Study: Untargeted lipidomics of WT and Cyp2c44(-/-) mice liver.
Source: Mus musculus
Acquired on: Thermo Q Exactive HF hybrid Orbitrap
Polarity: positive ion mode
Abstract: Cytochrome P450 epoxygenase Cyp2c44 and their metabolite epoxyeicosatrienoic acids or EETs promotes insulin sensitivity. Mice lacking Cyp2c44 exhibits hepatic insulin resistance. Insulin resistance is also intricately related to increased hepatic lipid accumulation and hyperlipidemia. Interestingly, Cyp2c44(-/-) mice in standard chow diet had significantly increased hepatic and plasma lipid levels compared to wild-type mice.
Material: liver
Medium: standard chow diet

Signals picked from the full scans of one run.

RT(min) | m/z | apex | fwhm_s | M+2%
1.56 | 205.1220 | 1.2e6 | 16 | -
1.56 | 492.2448 | 1.1e6 | 25 | -
1.56 | 389.1994 | 1.1e6 | 10 | -
1.56 | 471.2580 | 1.1e6 | 34 | -
1.56 | 496.2749 | 1.1e6 | 21 | -
1.56 | 429.2100 | 1.0e6 | 11 | -
1.58 | 382.2434 | 4.4e6 | 11 | -
1.58 | 325.1634 | 4.3e6 | 21 | -
1.58 | 385.1833 | 4.1e6 | 15 | -
1.58 | 357.1906 | 3.5e6 | 21 | -
1.58 | 215.1278 | 3.2e6 | 26 | -
1.58 | 520.2749 | 2.8e6 | 30 | -
1.58 | 392.1914 | 2.3e6 | 19 | -
1.58 | 464.2849 | 2.2e6 | 36 | -
1.58 | 480.2795 | 2.0e6 | 25 | -
1.58 | 448.2173 | 1.8e6 | 21 | -
1.58 | 518.2602 | 1.7e6 | 26 | -
1.58 | 497.2721 | 1.5e6 | 26 | -
1.58 | 427.1939 | 1.2e6 | 16 | -
1.58 | 459.2197 | 1.2e6 | 22 | -
1.58 | 322.2850 | 1.1e6 | 3 | -
1.58 | 270.1334 | 9.9e5 | 8 | -
1.58 | 456.2801 | 9.6e5 | 4 | -
1.59 | 239.1277 | 8.3e6 | 11 | -
1.59 | 256.1543 | 8.2e6 | 9 | -
1.59 | 253.1433 | 7.1e6 | 17 | -
1.59 | 271.1539 | 6.8e6 | 26 | -
1.59 | 314.1592 | 5.8e6 | 13 | -
1.59 | 387.1991 | 5.7e6 | 12 | -
1.59 | 358.1853 | 5.1e6 | 20 | -
1.59 | 241.1433 | 4.7e6 | 18 | -
1.59 | 327.1799 | 4.3e6 | 32 | -
1.59 | 318.1549 | 4.1e6 | 19 | -
1.59 | 462.2327 | 3.8e6 | 16 | -
1.59 | 223.1328 | 3.1e6 | 23 | -
1.59 | 270.1700 | 3.0e6 | 9 | -
1.59 | 476.2486 | 3.0e6 | 30 | -
1.59 | 418.2071 | 3.0e6 | 19 | -
1.59 | 295.1531 | 3.0e6 | 20 | -
1.59 | 443.2250 | 2.3e6 | 19 | -
